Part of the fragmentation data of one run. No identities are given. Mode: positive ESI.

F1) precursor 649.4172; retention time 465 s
117.097:4; 157.108:1; 175.137:4; 233.182:2
326.309:1; 347.174:1; 389.252:1; 405.212:1
463.255:2; 521.291:1; 591.394:1; 620.414:3
637.382:2; 649.417:100

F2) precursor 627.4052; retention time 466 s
103.046:2; 117.098:3; 131.075:1; 175.139:4
233.179:1; 361.187:1; 389.258:1; 419.229:1
477.274:1; 535.313:1; 593.348:1; 598.398:1
598.913:1; 627.403:100

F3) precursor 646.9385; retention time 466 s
103.045:32; 117.096:100; 131.075:38; 175.140:75
233.178:52; 289.130:28; 291.219:29; 405.214:41
463.256:38; 521.295:39; 579.341:35; 620.411:56
620.918:29; 643.426:73

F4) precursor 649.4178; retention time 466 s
87.051:1; 103.046:2; 117.096:5; 175.138:2
389.256:2; 405.214:2; 463.254:2; 471.379:2
521.293:2; 579.337:2; 620.416:3; 620.915:2
637.374:2; 649.417:100

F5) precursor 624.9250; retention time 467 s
103.046:25; 117.097:37; 131.077:18; 175.141:45
233.179:23; 303.145:20; 361.186:29; 419.227:24
535.305:18; 593.352:26; 598.400:31; 598.903:28
621.418:28; 622.030:100

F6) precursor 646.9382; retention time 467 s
87.052:32; 103.047:36; 117.098:100; 157.128:44
175.137:61; 233.182:38; 405.214:38; 471.378:53
620.415:62; 620.919:37; 637.386:39; 643.426:78
643.927:46; 645.428:44

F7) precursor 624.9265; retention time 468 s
117.098:75; 175.137:38; 233.177:28; 323.199:34
361.185:32; 535.312:51; 593.351:30; 598.400:66
598.904:60; 621.417:100; 621.923:49; 622.028:88
623.034:29; 623.373:33

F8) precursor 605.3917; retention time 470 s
99.089:2; 117.096:2; 165.095:4; 166.098:1
175.140:3; 371.245:1; 375.204:2; 491.285:2
547.356:1; 549.317:1; 576.387:2; 576.886:1
603.406:3; 605.390:100

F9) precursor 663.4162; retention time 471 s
103.045:5; 117.097:4; 131.076:14; 175.138:3
348.292:4; 627.404:19; 627.908:14; 628.415:7
628.906:4; 660.405:8; 660.909:5; 661.413:5
661.451:5; 663.413:100

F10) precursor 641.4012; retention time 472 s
103.048:4; 103.081:3; 117.097:3; 131.076:19
175.140:6; 189.117:3; 347.172:2; 605.391:17
605.891:12; 606.397:8; 638.397:12; 638.892:5
639.394:5; 641.401:100

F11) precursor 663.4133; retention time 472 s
103.082:3; 117.098:7; 131.077:24; 233.180:4
337.280:4; 348.289:3; 627.403:29; 627.834:3
627.906:18; 628.406:7; 660.408:8; 660.901:4
661.459:5; 663.413:100

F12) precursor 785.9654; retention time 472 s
117.096:7; 366.123:7; 424.163:12; 482.203:13
699.479:9; 774.977:45; 775.477:36; 775.977:19
776.480:7; 782.518:13; 782.956:18; 783.462:17
783.960:10; 785.967:100

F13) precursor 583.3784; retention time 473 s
108.093:1; 117.095:1; 131.075:4; 313.203:2
331.177:2; 447.260:2; 505.304:2; 528.354:2
528.681:1; 554.376:6; 554.878:2; 583.377:100

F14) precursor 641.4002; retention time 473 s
87.051:3; 103.045:4; 103.083:4; 117.097:5
131.077:27; 576.389:3; 605.391:27; 605.895:15
606.397:7; 638.397:10; 638.893:4; 639.039:3
639.391:5; 641.400:100

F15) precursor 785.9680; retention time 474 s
117.097:9; 424.166:14; 482.204:11; 699.482:12
774.976:51; 775.477:34; 775.979:24; 776.477:10
782.013:12; 782.517:14; 782.960:19; 783.463:21
783.962:11; 785.966:100

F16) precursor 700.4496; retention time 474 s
87.051:2; 103.045:2; 108.093:2; 117.097:8
131.076:6; 133.089:1; 175.137:4; 233.179:3
306.283:3; 371.247:1; 565.329:2; 664.446:3
664.942:4; 700.451:100

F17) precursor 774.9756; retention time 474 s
117.097:46; 175.138:43; 210.044:25; 233.179:20
366.119:27; 424.165:29; 482.207:40; 540.251:22
632.433:14; 661.447:17; 771.945:27; 772.443:20
773.473:15; 774.977:100

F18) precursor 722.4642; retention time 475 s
87.052:2; 108.090:1; 117.097:6; 157.111:2
175.139:4; 233.178:2; 313.203:1; 319.141:2
493.269:2; 551.312:2; 686.452:1; 686.958:1
693.471:1; 722.463:100

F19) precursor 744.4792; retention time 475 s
99.087:3; 117.097:7; 157.108:2; 157.126:2
175.137:6; 186.128:2; 233.177:3; 313.202:2
537.289:3; 595.347:2; 708.432:2; 711.419:3
741.465:2; 744.477:100

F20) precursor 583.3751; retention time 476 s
175.138:3; 331.216:2; 389.215:4; 447.255:4
505.301:2; 554.378:4; 554.858:3; 563.334:2
580.332:2; 583.377:100

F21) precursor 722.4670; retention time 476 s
99.088:2; 117.098:5; 157.127:2; 175.137:3
186.129:2; 233.183:2; 319.143:1; 377.181:2
389.253:2; 435.225:2; 551.307:1; 667.388:2
693.468:2; 722.465:100

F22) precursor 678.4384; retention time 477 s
87.050:1; 99.086:1; 117.098:6; 131.076:2
175.138:5; 233.181:2; 347.170:1; 389.254:2
463.253:2; 579.334:2; 637.378:2; 642.422:2
642.919:1; 678.437:100

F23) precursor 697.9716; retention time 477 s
99.087:19; 115.081:17; 117.097:100; 157.127:17
175.138:58; 186.128:21; 233.179:26; 313.202:20
333.156:20; 449.236:17; 623.360:17; 671.445:18
694.455:32; 694.970:22

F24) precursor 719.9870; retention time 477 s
103.046:24; 117.098:100; 157.112:36; 175.137:45
233.178:24; 306.285:54; 377.177:26; 435.224:24
493.266:24; 551.307:27; 693.458:26; 715.978:23
716.476:78; 716.975:38

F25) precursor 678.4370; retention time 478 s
103.045:2; 117.097:5; 131.074:1; 157.125:2
175.138:4; 186.130:2; 233.182:2; 389.251:2
405.215:2; 521.293:2; 579.333:1; 637.374:1
649.443:2; 678.437:100

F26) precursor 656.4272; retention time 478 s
87.052:2; 103.045:1; 117.097:4; 131.074:2
147.070:1; 157.108:1; 175.139:4; 233.179:2
361.183:1; 477.268:2; 593.353:2; 627.421:2
627.924:1; 656.424:100

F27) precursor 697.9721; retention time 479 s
87.050:23; 117.097:72; 175.137:37; 186.129:34
215.150:19; 233.180:31; 313.206:20; 333.156:23
389.249:24; 391.197:20; 671.452:28; 681.402:25
694.459:100; 694.965:48

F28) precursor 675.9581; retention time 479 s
99.086:34; 103.046:52; 117.097:100; 157.126:34
175.137:86; 186.129:36; 233.180:54; 389.261:37
405.211:39; 579.336:39; 637.381:46; 649.936:37
672.451:61; 672.947:33

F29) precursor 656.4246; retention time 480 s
103.046:2; 117.099:3; 175.138:3; 233.178:2
361.182:2; 389.252:1; 419.229:2; 477.269:1
535.310:2; 593.353:2; 627.418:2; 627.920:1
651.394:1; 656.424:100

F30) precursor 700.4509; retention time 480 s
99.088:2; 117.097:5; 131.077:2; 157.110:2
175.138:6; 186.130:2; 233.181:2; 371.244:2
505.338:1; 565.318:2; 623.357:2; 671.447:2
681.406:3; 700.451:100

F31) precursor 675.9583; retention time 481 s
99.089:31; 103.044:29; 115.081:31; 117.097:71
175.138:72; 233.179:45; 463.252:23; 521.294:33
637.378:38; 649.434:25; 649.938:26; 672.448:100
672.948:45; 673.451:29

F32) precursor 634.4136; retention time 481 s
87.050:2; 103.046:2; 117.098:6; 175.140:2
313.203:1; 433.240:2; 491.286:2; 549.326:2
576.715:2; 605.412:3; 607.372:2; 631.459:2
632.459:1; 634.411:100

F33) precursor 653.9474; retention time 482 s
87.052:23; 103.045:26; 115.082:29; 117.096:96
157.110:24; 157.127:26; 175.138:49; 233.177:22
389.255:24; 535.309:31; 627.423:43; 650.436:100
650.937:38; 651.394:28

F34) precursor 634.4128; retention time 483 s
103.046:2; 117.098:6; 157.129:2; 175.137:4
233.180:2; 353.230:2; 447.293:2; 491.283:3
576.715:3; 605.901:2; 607.378:2; 631.447:4
632.458:3; 634.411:100

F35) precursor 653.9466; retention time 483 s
103.046:36; 117.097:53; 131.075:30; 157.113:26
175.138:51; 186.129:30; 233.182:39; 361.186:27
389.254:34; 419.229:32; 596.063:26; 650.438:100
650.936:59; 651.402:56

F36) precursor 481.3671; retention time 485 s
135.123:4; 165.097:8; 187.080:12; 190.090:3
191.111:4; 253.126:4; 295.174:3; 479.321:73
479.350:90; 481.368:100

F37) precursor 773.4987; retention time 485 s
99.088:3; 117.097:10; 131.077:3; 157.109:5
157.127:4; 175.138:8; 186.128:4; 233.178:3
389.256:3; 447.294:5; 711.419:4; 769.459:4
771.453:3; 773.500:100

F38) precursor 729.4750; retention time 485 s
87.051:2; 99.087:3; 117.098:8; 131.077:3
175.139:9; 186.129:2; 233.180:3; 313.202:3
371.241:2; 447.293:2; 449.236:2; 693.455:2
727.481:2; 729.473:100

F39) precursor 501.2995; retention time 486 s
498.363:3; 499.342:100; 501.299:59

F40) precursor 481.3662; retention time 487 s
135.125:3; 153.134:2; 165.098:4; 166.098:2
187.079:4; 321.282:5; 395.297:3; 451.355:3
479.316:74; 481.367:100

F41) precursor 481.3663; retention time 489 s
95.093:1; 165.099:1; 191.110:2; 321.280:2
395.296:3; 399.324:3; 451.357:4; 452.361:2
453.376:3; 454.377:2; 478.303:2; 479.315:43
479.346:24; 481.367:100

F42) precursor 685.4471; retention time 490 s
99.087:2; 103.045:2; 117.097:7; 131.076:2
157.109:2; 175.138:6; 186.129:2; 233.179:2
313.205:2; 361.185:2; 419.228:2; 477.266:2
651.395:2; 685.445:100

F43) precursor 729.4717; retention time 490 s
103.046:3; 117.097:7; 131.076:3; 157.109:2
175.139:6; 186.130:2; 233.179:3; 331.209:3
389.256:2; 391.198:2; 449.232:2; 623.365:3
681.405:3; 729.472:100

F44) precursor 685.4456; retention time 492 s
103.047:2; 117.096:5; 157.110:2; 157.128:3
175.138:5; 186.129:2; 233.180:2; 331.214:2
389.256:2; 419.225:2; 477.271:2; 535.311:3
651.390:2; 685.446:100

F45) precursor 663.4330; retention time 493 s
117.097:6; 131.075:3; 157.126:2; 175.137:4
375.204:3; 389.250:3; 433.243:3; 491.284:2
549.326:3; 634.430:2; 634.935:2; 660.432:3
661.467:10; 663.432:100

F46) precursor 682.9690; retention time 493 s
115.082:23; 117.097:46; 131.076:18; 157.128:20
175.139:31; 361.186:21; 593.357:16; 625.410:17
651.392:14; 679.459:100; 679.964:49; 680.448:22
681.419:26; 681.464:18

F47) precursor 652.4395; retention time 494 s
103.046:31; 115.083:37; 117.098:66; 175.137:26
375.197:34; 433.245:30; 491.277:31; 596.058:40
607.365:32; 648.910:85; 649.417:100; 649.939:26
650.079:46; 650.417:77

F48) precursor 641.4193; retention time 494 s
99.087:2; 117.060:3; 117.098:5; 175.138:4
233.181:2; 447.255:2; 447.294:2; 581.379:5
581.718:3; 586.057:3; 586.395:2; 612.418:7
612.920:2; 641.419:100

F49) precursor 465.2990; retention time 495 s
163.117:7; 165.097:73; 166.097:9; 177.095:12
191.112:10; 203.111:6; 205.127:11; 231.142:8
423.326:19; 424.329:8; 427.361:13; 441.338:19
463.290:17; 465.298:100

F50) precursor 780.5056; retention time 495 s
117.097:8; 157.127:2; 175.137:5; 180.093:2
186.129:2; 233.179:4; 313.201:2; 331.215:2
389.250:3; 447.295:2; 609.352:2; 667.390:2
725.436:2; 780.505:100

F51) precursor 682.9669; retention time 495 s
99.086:16; 103.046:22; 115.083:17; 117.097:40
131.076:29; 157.127:18; 175.138:26; 233.177:17
419.227:17; 679.460:100; 679.763:17; 679.960:51
680.454:29; 681.456:17

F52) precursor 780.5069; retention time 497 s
99.087:2; 117.097:7; 157.109:3; 175.138:5
186.129:3; 233.179:2; 331.213:2; 389.254:3
435.225:2; 447.290:2; 493.265:2; 667.389:2
725.425:2; 780.506:100

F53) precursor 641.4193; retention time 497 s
117.097:5; 175.137:2; 331.174:2; 389.252:2
447.259:3; 505.334:2; 581.383:2; 581.712:2
586.060:3; 612.419:4; 612.917:3; 639.045:2
639.418:2; 641.420:100

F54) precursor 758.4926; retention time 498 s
99.088:2; 117.098:7; 157.127:2; 175.138:4
186.129:2; 233.180:2; 389.255:2; 391.198:2
447.298:2; 565.322:2; 623.363:2; 681.407:2
739.446:2; 758.492:100

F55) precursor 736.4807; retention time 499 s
103.046:2; 117.097:5; 157.109:2; 157.127:2
175.139:4; 186.129:2; 233.180:2; 389.255:2
405.212:2; 447.293:2; 579.335:2; 637.377:2
695.417:2; 736.480:100

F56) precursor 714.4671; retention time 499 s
103.046:2; 117.096:5; 131.077:2; 157.128:2
175.138:4; 331.214:1; 389.252:2; 419.224:1
447.293:2; 535.311:1; 593.352:2; 651.394:2
709.438:2; 714.467:100

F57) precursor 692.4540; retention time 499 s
99.088:2; 115.082:2; 117.098:4; 157.109:2
175.138:3; 233.180:2; 375.200:2; 389.252:1
433.240:2; 447.296:1; 491.281:1; 549.324:1
689.443:2; 692.452:100

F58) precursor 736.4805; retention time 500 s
99.087:2; 117.097:6; 131.077:3; 157.127:3
175.138:4; 186.130:3; 233.180:2; 347.168:2
389.254:3; 447.298:2; 463.256:2; 637.378:2
695.419:2; 736.480:100

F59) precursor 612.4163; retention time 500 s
99.087:2; 115.081:1; 117.097:4; 175.138:4
233.179:2; 313.203:1; 331.212:2; 389.255:4
447.294:4; 505.337:3; 556.705:2; 557.040:1
563.376:3; 612.416:100

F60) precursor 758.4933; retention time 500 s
99.088:3; 115.081:3; 117.097:7; 131.076:3
157.128:2; 158.079:2; 175.139:7; 186.130:3
233.178:4; 389.256:3; 447.296:3; 565.319:2
739.445:2; 758.492:100

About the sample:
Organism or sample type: Mus musculus
Acquired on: impact
Study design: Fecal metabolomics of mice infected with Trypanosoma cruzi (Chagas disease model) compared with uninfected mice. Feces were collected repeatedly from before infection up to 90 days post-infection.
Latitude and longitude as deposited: 32.84 N, 117.26 W
Material: feces
Infection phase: post
Extract: 50% methanol
Health: Chagas disease (infected)
Time: day 21 post-infection
Method: LC-MS C18 positive ESI, maXis Impact
Treatment: Trypanosoma cruzi infection (CL+Luc)
